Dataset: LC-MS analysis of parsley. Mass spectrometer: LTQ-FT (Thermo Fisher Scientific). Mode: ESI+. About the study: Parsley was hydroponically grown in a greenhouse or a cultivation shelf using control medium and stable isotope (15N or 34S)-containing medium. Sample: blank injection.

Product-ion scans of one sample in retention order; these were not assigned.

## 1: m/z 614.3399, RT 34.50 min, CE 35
293.985,45
415.275,33
477.420,28
517.946,17
568.069,36
573.755,20
579.160,20
590.551,18
596.234,100
596.979,22

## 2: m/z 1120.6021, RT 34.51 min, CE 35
1032.417,100

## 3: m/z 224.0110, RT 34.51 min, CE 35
117.064,3
152.112,4
153.095,14
161.055,3
182.988,100
200.995,8
205.110,7
206.139,6
207.133,27
208.143,13

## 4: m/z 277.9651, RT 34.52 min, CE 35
134.872,3
153.012,2
193.004,2
231.144,3
233.035,2
235.185,70
236.846,100
249.728,5
259.065,2
260.095,5

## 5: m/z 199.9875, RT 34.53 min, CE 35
158.863,100

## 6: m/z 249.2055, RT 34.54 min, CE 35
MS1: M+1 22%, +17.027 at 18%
101.076,6
114.906,28
117.018,15
159.165,2
173.031,100
174.943,12
193.081,4
203.155,5
208.002,3
231.106,11

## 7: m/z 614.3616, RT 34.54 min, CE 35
484.889,12
525.968,12
528.891,17
542.187,21
544.664,17
567.576,13
577.797,100
578.625,20
596.070,27
604.872,30

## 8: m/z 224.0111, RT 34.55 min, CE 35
105.014,2
152.056,10
153.076,12
182.911,100
195.158,4
200.798,6
205.254,7
206.212,5
207.141,16
208.090,9

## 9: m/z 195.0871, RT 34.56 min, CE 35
88.963,3
110.108,3
132.966,4
137.989,100
151.037,6
154.032,5
163.103,3
176.932,7

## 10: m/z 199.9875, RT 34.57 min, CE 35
158.853,100

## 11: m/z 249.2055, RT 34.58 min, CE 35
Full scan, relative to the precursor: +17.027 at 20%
101.031,6
114.871,35
116.974,8
173.175,100
174.948,12
203.112,5
207.989,8
220.786,3
230.947,12

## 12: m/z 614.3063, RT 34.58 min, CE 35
373.249,100
447.895,13
560.886,23
567.987,72
568.851,23
572.373,48
579.295,15
595.997,32
597.365,92
604.215,32

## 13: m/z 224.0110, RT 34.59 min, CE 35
153.086,11
154.102,4
165.193,5
179.884,4
182.958,100
200.934,6
205.163,11
207.180,18
208.084,6
210.990,2

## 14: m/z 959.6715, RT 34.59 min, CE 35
765.701,96
823.154,85
826.906,84
829.235,39
917.608,100
923.208,32
923.921,29
941.742,35
944.505,94

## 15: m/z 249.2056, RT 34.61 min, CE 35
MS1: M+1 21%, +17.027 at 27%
100.935,4
114.931,36
117.013,13
173.026,100
174.953,8
193.002,3
203.135,5
207.037,2
207.827,4
231.042,10

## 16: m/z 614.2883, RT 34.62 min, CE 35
500.103,34
535.702,60
536.971,22
542.248,18
567.760,100
568.460,25
593.926,30
595.972,98
597.169,52
605.669,50

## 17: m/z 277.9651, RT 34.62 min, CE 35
179.160,8
215.140,7
218.252,8
235.258,98
236.281,35
236.959,100
249.791,6
254.044,8
259.325,7
260.035,22

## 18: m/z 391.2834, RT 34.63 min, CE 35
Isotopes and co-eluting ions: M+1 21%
148.934,100
149.993,25
167.024,21
168.100,18
260.229,8
261.062,14
261.748,11
332.872,9
371.421,15
374.403,12

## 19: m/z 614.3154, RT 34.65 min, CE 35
174.217,54
489.138,42
523.950,50
541.034,36
567.890,100
572.914,60
575.684,33
585.053,43
595.543,82
605.677,70

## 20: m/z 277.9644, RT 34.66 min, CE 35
135.142,4
207.225,5
217.223,4
231.057,5
231.929,7
235.231,100
259.126,14
260.166,28
268.871,4
269.752,4

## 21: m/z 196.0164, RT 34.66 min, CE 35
137.981,100
138.981,14
152.016,5
154.926,81
163.006,5
172.972,4
177.117,4
178.054,10
181.173,3

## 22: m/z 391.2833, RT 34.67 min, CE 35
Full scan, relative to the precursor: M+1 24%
148.945,100
149.952,31
166.804,19
168.156,10
259.952,5
278.995,35
279.986,20
333.902,7
364.400,6
374.108,11

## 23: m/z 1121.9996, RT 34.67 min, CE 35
566.139,7
766.181,12
778.195,9
790.180,10
878.188,34
879.152,7
890.144,45
970.089,7
990.152,100
991.145,9

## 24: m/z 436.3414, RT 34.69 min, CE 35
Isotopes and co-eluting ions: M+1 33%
149.056,3
391.144,100
394.816,4
418.010,2
419.091,2

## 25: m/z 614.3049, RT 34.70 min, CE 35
506.695,19
533.832,10
561.058,9
568.046,17
569.123,12
572.994,13
587.344,13
593.969,16
595.956,100
596.988,20

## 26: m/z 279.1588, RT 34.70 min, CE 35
149.049,32
167.020,30
201.256,5
204.832,100
237.964,19
251.267,2
261.176,15

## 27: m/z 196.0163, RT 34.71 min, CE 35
89.127,2
109.943,4
133.179,3
138.007,100
139.006,12
154.894,71
162.987,6
178.212,6
184.206,6

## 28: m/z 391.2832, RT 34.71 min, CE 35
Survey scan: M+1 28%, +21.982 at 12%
149.034,100
150.124,43
166.909,11
167.975,11
261.155,11
278.882,37
280.137,15
311.161,11
351.052,22
375.094,14

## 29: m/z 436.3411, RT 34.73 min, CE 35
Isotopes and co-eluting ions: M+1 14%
148.959,5
166.825,2
279.142,6
391.085,100
394.748,7
412.814,5
418.114,9
419.073,2
424.169,2
426.789,5

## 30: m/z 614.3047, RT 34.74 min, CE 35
256.940,21
293.366,17
479.299,33
508.946,29
517.156,62
525.827,40
567.787,51
572.927,99
596.115,100
596.861,39

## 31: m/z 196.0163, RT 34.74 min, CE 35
89.033,5
132.949,4
137.997,100
138.985,20
151.091,9
151.998,3
154.970,90
173.010,5
177.984,7
186.851,4

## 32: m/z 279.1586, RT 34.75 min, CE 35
95.131,5
149.006,58
167.089,37
201.135,7
205.015,100
236.222,3
238.205,8
243.301,8
250.217,3
261.091,16

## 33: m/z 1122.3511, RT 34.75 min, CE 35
675.136,11
778.279,37
790.431,11
878.006,27
878.930,10
890.236,39
891.102,13
970.018,8
990.070,100
991.172,27

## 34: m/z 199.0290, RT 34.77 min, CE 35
68.984,12
80.928,13
83.026,23
93.019,10
96.990,25
100.100,9
106.986,15
111.050,13
121.054,16
158.034,100

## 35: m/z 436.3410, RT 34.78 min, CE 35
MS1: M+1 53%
149.042,5
279.086,4
390.999,100
391.851,2
394.840,8
427.255,3
434.674,3

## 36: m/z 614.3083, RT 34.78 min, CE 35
470.208,55
500.037,35
552.133,46
567.828,55
568.864,24
572.901,23
578.055,96
595.878,60
596.840,100
599.957,71

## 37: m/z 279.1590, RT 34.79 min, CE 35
149.048,28
167.040,30
204.844,100
233.125,2
236.907,3
237.875,19
251.120,3
251.975,2
261.125,17
269.261,2

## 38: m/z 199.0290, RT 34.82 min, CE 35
68.995,11
80.972,12
83.057,22
92.973,10
95.105,9
96.861,22
107.050,9
111.026,9
121.046,15
157.961,100

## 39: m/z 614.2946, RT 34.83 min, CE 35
527.701,19
547.923,29
554.988,19
557.093,20
568.323,55
569.001,24
572.848,59
576.777,21
577.981,24
596.445,100

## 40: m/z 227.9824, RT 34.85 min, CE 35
186.966,100

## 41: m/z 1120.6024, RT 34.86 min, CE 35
646.027,16
877.779,19
889.967,31
989.983,59
1025.367,100
1076.275,38
1102.188,41

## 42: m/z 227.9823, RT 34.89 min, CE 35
186.908,100

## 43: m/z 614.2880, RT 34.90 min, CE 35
297.080,24
427.841,76
567.859,36
568.523,26
569.311,25
572.764,100
578.953,22
587.520,52
595.595,44
599.860,58

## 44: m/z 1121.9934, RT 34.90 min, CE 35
766.177,11
778.117,19
779.149,14
790.734,7
878.106,33
879.219,6
890.107,27
990.047,100
991.145,8
1122.002,40

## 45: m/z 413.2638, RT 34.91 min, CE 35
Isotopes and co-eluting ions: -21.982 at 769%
189.006,11
269.843,5
284.271,17
301.161,100
367.985,8
369.453,5
372.044,41
394.652,78
395.472,27
400.018,16

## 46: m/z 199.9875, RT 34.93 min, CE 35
158.869,100

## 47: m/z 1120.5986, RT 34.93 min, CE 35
655.425,38
778.342,18
790.274,48
889.946,82
990.184,100
1039.162,29
1077.392,36

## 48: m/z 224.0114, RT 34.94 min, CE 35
152.081,3
153.004,11
166.132,4
182.921,100
200.795,13
205.230,3
206.162,7
207.130,23
208.089,5
209.201,3

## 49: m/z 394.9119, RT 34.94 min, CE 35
133.021,21
251.173,19
321.759,60
339.146,88
351.132,30
353.998,22
367.125,22
373.210,55
376.249,45
377.276,100

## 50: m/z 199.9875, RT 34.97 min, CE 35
158.858,100

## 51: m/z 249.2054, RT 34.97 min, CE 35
100.953,6
115.075,23
117.051,10
173.021,100
174.816,9
192.882,4
208.101,3
208.985,2
231.000,6

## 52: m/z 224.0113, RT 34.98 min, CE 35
152.070,9
153.039,17
165.047,5
181.988,5
182.897,100
200.842,4
205.081,6
206.153,5
207.071,18
208.053,11

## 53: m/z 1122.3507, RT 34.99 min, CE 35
678.162,7
746.206,8
766.099,10
778.034,15
878.149,19
879.190,22
890.141,33
891.109,9
990.088,100
991.107,53

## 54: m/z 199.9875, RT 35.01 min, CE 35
158.868,100

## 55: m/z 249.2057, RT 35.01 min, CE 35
100.874,10
115.009,29
116.996,9
172.966,100
174.837,9
192.956,3
203.190,3
208.057,4
209.037,3
230.987,13

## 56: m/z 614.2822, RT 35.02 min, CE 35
357.911,29
487.942,37
496.145,17
537.096,47
560.843,23
567.804,50
576.086,29
577.725,71
595.987,100
597.027,39

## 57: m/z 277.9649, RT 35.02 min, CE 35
121.068,4
217.241,6
229.120,5
230.804,4
232.095,3
235.207,100
236.102,24
237.015,69
259.268,20
260.157,18

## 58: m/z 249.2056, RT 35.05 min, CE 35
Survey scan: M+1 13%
100.915,7
115.031,30
117.049,11
172.984,100
174.970,8
193.148,3
205.041,3
207.965,3
208.918,3
231.128,6

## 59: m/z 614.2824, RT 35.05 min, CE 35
555.013,14
567.752,15
570.909,18
578.403,23
579.219,22
587.097,24
590.911,19
591.937,51
595.626,29
603.523,100

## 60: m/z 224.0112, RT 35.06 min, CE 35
152.042,4
153.068,13
153.889,3
165.066,3
178.125,2
182.967,100
200.892,11
205.105,3
207.091,12
208.157,5
